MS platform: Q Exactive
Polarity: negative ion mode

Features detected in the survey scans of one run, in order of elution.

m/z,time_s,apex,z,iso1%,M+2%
100.041,289,7.4e4,-,-,-
172.958,289,5.8e4,-,-,-
91.040,289,4.9e4,-,-,-
453.072,290,4.3e4,-,-,-
454.102,291,1.2e5,-,-,-
260.067,291,6.7e4,-,-,-
188.021,291,5.4e4,-,-,-
84.046,291,4.8e4,-,-,-
261.007,291,4.3e4,-,-,-
413.085,291,4.0e4,-,-,-
473.037,292,1.0e5,-,-,-
245.079,292,6.9e4,-,-,-
112.999,292,5.5e4,-,-,-
344.068,292,4.6e4,-,-,-
257.031,292,4.0e4,-,-,-
472.041,292,3.8e4,-,-,-
259.066,293,3.7e5,-,-,-
346.060,293,1.8e5,1,14,-
453.107,294,5.7e4,-,-,-
404.089,294,4.6e4,-,-,-
877.228,294,4.6e4,-,-,-
157.015,294,4.3e4,-,-,-
409.110,294,4.1e4,-,-,-
146.046,295,3.4e5,-,-,-
76.970,295,2.1e5,-,-,-
405.086,295,1.6e5,-,-,-
82.954,295,1.2e5,-,-,-
713.125,295,6.3e4,-,-,-
318.047,295,5.7e4,-,-,-
153.031,295,5.6e4,-,-,-
425.075,295,5.1e4,-,-,-
842.161,295,5.0e4,-,-,-
116.983,295,4.7e4,-,-,-
129.039,295,4.6e4,-,-,-
143.035,297,5.8e4,-,-,-
195.042,297,5.4e4,-,-,-
199.026,297,5.3e4,-,-,-
335.027,297,5.3e4,-,-,-
82.030,297,5.2e4,-,-,-
181.051,297,4.8e4,-,-,-
145.051,297,4.1e4,-,-,-
173.027,297,3.8e4,-,-,-
145.010,298,6.7e4,-,-,-
93.035,298,5.8e4,-,-,-
219.052,298,5.7e4,-,-,-
122.025,298,4.0e4,-,-,-
185.155,301,4.3e4,-,-,-
900.180,301,4.1e4,-,-,-
766.545,301,4.1e4,-,-,-
448.091,302,3.7e4,-,-,-
372.972,303,1.7e5,1,18,-
347.043,303,1.2e5,1,16,-
447.096,303,9.4e4,-,-,-
346.048,303,4.5e4,-,-,-
821.580,303,4.5e4,-,-,-
158.046,303,4.3e4,-,-,-
103.040,303,4.1e4,-,-,-
319.049,304,1.6e5,1,8,-
551.107,304,7.4e4,1,22,-
132.930,304,3.9e4,-,-,-
294.994,306,2.1e5,-,-,-
130.051,306,1.0e5,-,-,-
225.052,306,7.1e4,-,-,-
109.041,306,6.5e4,-,-,-
146.025,306,4.2e4,-,-,-
136.101,307,1.3e5,-,-,-
127.052,307,5.9e4,-,-,-
345.028,309,3.6e5,-,-,-
236.005,309,9.8e4,-,-,-
126.020,309,8.2e4,-,-,-
125.036,309,5.9e4,-,-,-
103.999,309,4.7e4,-,-,-
371.976,310,4.6e4,-,-,-
431.063,310,6.8e4,-,-,-
915.193,310,5.9e4,-,-,-
145.009,310,5.4e4,-,-,-
212.057,310,4.5e4,-,-,-
191.011,312,5.2e4,-,-,-
112.041,312,3.8e4,-,-,-
100.986,313,7.1e4,-,-,-
129.059,313,5.0e4,-,-,-
855.173,313,4.9e4,-,-,-
129.014,315,6.3e4,-,-,-
145.034,315,5.5e4,-,-,-
104.036,316,5.8e4,-,-,-
344.032,319,1.1e5,-,-,-
291.054,319,9.9e4,-,-,-
129.014,321,7.3e4,-,-,-
186.041,321,5.4e4,-,-,-
145.051,321,3.8e4,-,-,-
343.053,322,1.4e5,-,-,-
172.958,322,9.2e4,-,-,-
160.026,322,6.0e4,-,-,-
76.012,322,4.8e4,-,-,-
153.031,322,4.1e4,-,-,-
173.027,322,4.0e4,-,-,-
310.051,323,3.7e4,-,-,-
171.067,324,5.3e4,-,-,-
749.144,324,3.9e4,-,-,-
244.047,325,1.0e5,-,-,-
